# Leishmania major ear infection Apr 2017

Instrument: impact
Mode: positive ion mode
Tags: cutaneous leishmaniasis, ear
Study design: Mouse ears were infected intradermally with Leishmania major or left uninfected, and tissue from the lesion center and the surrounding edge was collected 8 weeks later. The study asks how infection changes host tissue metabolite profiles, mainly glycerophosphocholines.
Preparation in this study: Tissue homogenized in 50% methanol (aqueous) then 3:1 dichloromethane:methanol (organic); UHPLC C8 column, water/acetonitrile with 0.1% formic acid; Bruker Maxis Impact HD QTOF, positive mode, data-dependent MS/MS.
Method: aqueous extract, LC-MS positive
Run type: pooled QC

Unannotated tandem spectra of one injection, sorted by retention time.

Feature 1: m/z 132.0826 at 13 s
strong (>30%): 116.0763 90.9562
medium (5-30%): 84.9641 105.0113 116.0005 115.0967 90.0605 122.0305 113.1003 86.9987 80.9981 102.9747 88.9895 84.0890 99.0116

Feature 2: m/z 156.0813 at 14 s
strong (>30%): 110.0785 82.0603 83.0680
medium (5-30%): 93.0553 95.0682 105.0073 81.0527 111.0261 115.0950 147.0390 87.0007
weak (<5%): 139.0256 130.0675

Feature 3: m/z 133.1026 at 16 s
strong (>30%): 90.0618
medium (5-30%): 116.0719 91.0674 87.0616 86.1042 87.0846
weak (<5%): 87.0010 91.0332 90.9474 86.0783 120.0345 105.0093

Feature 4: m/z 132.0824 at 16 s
strong (>30%): 132.0822 90.0618
medium (5-30%): 87.0627 87.0862 114.0734
weak (<5%): 116.0769

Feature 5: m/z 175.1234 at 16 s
strong (>30%): 175.1227 116.0765 130.1034
medium (5-30%): 158.0960
weak (<5%): 85.0692 88.0501 115.0949 131.1086 99.0467 146.0275 159.0809 123.0214 97.0828 105.0088 130.1307 152.0455 157.1128 158.1452

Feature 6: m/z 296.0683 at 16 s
strong (>30%): 86.1031 296.0687 104.1131
medium (5-30%): 236.9989 132.0822 169.9884 148.0090 238.9884 112.9017 106.0564 116.0559 120.9722 164.9251 170.0505 84.0867 208.0114 163.1210 176.1163

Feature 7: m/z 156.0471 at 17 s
strong (>30%): 110.0780 156.0470 83.0680
medium (5-30%): 93.0508 95.0678 81.0504 82.0561 120.0398 86.9998 112.0631 113.0542 130.1246 123.0178
weak (<5%): 84.0891 116.0783

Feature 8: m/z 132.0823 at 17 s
strong (>30%): 90.0619 132.0824
medium (5-30%): 87.0622 87.0860
weak (<5%): 114.0732 115.0553 102.0972

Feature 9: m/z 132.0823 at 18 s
strong (>30%): 132.0824 90.0624
medium (5-30%): 87.0629 114.0743 87.0866 85.0552
weak (<5%): 102.0985

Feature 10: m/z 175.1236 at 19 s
strong (>30%): 175.1237 116.0769
medium (5-30%): 112.0920 130.1036 76.0485 158.0953 86.0649 116.0571 159.1137 88.0496 98.0670 114.0684 131.1106 97.0789 113.0779
weak (<5%): 84.0492 82.0193 105.0094

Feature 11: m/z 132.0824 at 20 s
strong (>30%): 132.0825 90.0619
medium (5-30%): 114.0738 85.0551 87.0631 84.0523 86.1022 116.0751 84.9662 87.0324
weak (<5%): 91.0666 86.0568 115.0570 84.0873 113.9984

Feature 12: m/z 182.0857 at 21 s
strong (>30%): 91.0610 136.0804 123.0499 95.0548
medium (5-30%): 119.0561 107.0530 125.0063 165.0603 124.0541 147.0474
weak (<5%): 105.0493 118.9470 131.9795 119.0792

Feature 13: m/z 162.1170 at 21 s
strong (>30%): 162.1175 84.0519 85.0366 102.0980 103.0450
medium (5-30%): 121.0512 138.1645 88.0809 104.0459 84.0910 117.0795 151.0229 74.9612 102.0691 126.0971 120.9862 130.0559 124.0298

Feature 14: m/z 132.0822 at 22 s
strong (>30%): 132.0821 90.0619
medium (5-30%): 86.1031 85.0552 84.0504 116.0770 87.0586 114.0690
weak (<5%): 87.0855 75.0331 86.0661 86.0795 84.9648

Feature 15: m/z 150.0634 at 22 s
strong (>30%): 133.0376 102.0620 87.0326 84.9660
medium (5-30%): 84.0512 77.0128 97.0087 75.0300 84.0275 101.0385 119.0826 74.9861 85.0180 146.9836 90.9112 85.0559 91.0292 133.9308

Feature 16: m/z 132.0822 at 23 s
strong (>30%): 90.0619 132.0820
medium (5-30%): 86.1038 85.0559 84.0529 84.9621 87.1055 87.0624 102.9704
weak (<5%): 86.9853 115.0444 116.0722 87.0828 125.0024 78.0223 86.0588 90.9145

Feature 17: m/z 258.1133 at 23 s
strong (>30%): 84.0515 125.0053 98.9908 130.0542
medium (5-30%): 123.0606 104.1149 86.1029 184.0779 258.1160 94.0457 84.9671 174.9836 84.0858 160.0494 162.0439 204.9496 140.0079 137.0521

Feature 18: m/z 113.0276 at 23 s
strong (>30%): 95.0673
medium (5-30%): 96.0696 110.0771 82.0616 94.0445 92.9927 96.0206 95.0221 83.0620
weak (<5%): 106.9690

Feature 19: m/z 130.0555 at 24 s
strong (>30%): 84.0519
medium (5-30%): 130.0560 86.1041 90.0624

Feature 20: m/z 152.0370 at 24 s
strong (>30%): 110.0406
medium (5-30%): 147.0024 128.9893 136.0204 81.0143 97.0141 137.0234 100.9939 93.0158 104.9667 133.0218 136.9363 91.0598 95.0925 105.0598 123.0205 88.9573 102.0503

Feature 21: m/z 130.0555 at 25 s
strong (>30%): 84.0518
medium (5-30%): 86.1036 130.0563 85.0558
weak (<5%): 90.0619

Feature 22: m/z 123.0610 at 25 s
strong (>30%): 123.0613 80.0569
medium (5-30%): 96.0516 78.0416
weak (<5%): 81.0601 95.0569 105.0492 106.0347

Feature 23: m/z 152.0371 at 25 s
strong (>30%): 110.0412
medium (5-30%): 147.0019 128.0514 81.0151 105.0087 128.9919 97.0129 101.0223 118.0397 136.0208 82.0459 88.0333 135.0358 88.0011 79.0050 125.0114 124.0230 136.9369

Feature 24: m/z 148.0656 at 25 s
strong (>30%): 84.0519 84.0872
medium (5-30%): 102.0614 130.0555 84.9655
weak (<5%): 85.0358 133.0408 85.0539 130.0944 131.0566 119.0546 85.0220 87.0310

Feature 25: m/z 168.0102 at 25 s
strong (>30%): 84.9667
medium (5-30%): 102.9773 84.0521 120.9888 139.0012 158.0196 140.0107 147.0017 109.0377 85.9701
weak (<5%): 125.0375 137.0191 113.0402 85.0581 101.0251 130.0552 122.1019 125.9887

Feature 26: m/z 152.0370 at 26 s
strong (>30%): 110.0406
medium (5-30%): 136.0201 82.0478 81.0139 147.0030 128.0495 78.9927 125.0589 130.0542 137.0225 93.0250 92.0192 98.0353 105.0070 84.0552 119.9271 133.0130 85.0403

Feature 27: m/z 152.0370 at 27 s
strong (>30%): 110.0407
medium (5-30%): 136.0205 81.0154 128.9898 82.0477 100.0306 83.0308 113.9677 124.0352 100.9944 137.0229 128.0533
weak (<5%): 113.0098 147.0000 86.9990 74.9795 108.0789 142.0424

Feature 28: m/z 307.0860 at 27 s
strong (>30%): 84.0514
medium (5-30%): 85.0481 76.0285 231.0477 185.0426 130.0550 136.0812 142.0373 123.0493 80.0576 177.0358 91.0620 235.0238 119.0530 179.0495 162.0263 96.0500 131.0484

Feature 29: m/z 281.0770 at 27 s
strong (>30%): 153.0465 84.0520 152.0333 130.0544 110.0416 86.1040
medium (5-30%): 154.9453 154.0262 82.0485 90.9553 136.0181 150.0637 172.9577 253.9516 203.9840 85.0584 170.9161 193.9352

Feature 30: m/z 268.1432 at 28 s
strong (>30%): 137.0510
medium (5-30%): 139.0560 86.1029 121.0450 110.0420 138.0500 119.0416
weak (<5%): 94.0489 93.0508 136.9362 139.9868 90.0634
